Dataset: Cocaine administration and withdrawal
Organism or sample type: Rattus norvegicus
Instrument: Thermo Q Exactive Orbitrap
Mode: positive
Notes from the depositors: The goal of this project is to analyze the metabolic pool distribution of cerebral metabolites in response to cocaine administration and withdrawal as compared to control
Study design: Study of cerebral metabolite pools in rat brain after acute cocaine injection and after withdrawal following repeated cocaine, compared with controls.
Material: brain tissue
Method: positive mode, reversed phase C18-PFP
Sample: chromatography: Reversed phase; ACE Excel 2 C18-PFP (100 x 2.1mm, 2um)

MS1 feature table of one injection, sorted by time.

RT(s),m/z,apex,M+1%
60,311.3,3.2e4,-
60,194.9,6.5e4,-
60,157.2,6.4e4,-
60,265.1,4.9e4,19
60,233.2,3.3e4,-
60,248.1,3.0e4,-
60,425.0,3.0e4,21
60,194.2,2.3e4,-
61,946.0,6.6e4,34
61,242.6,2.5e4,-
62,219.1,6.9e4,-
62,926.7,4.3e4,52
62,882.0,3.9e4,49
62,148.1,7.8e4,-
62,855.7,2.7e4,-
62,104.2,9.0e4,-
62,144.3,3.0e4,-
63,245.1,7.6e4,-
63,810.8,7.3e4,28
63,855.4,2.2e4,-
64,227.7,4.6e4,-
64,856.3,3.4e4,-
64,117.2,3.3e4,-
64,642.3,2.4e4,-
64,162.3,3.0e4,-
64,641.6,2.8e4,-
64,454.2,2.5e4,-
65,167.1,6.2e4,-
65,182.0,4.0e4,-
65,164.1,3.2e4,-
65,168.2,1.1e5,-
65,253.0,2.6e4,-
65,203.2,1.1e5,-
65,252.2,7.8e4,-
65,332.2,6.3e4,-
65,324.2,5.2e4,-
65,261.8,5.1e4,-
65,192.2,4.1e4,-
65,229.9,3.8e4,-
66,246.3,4.3e4,-
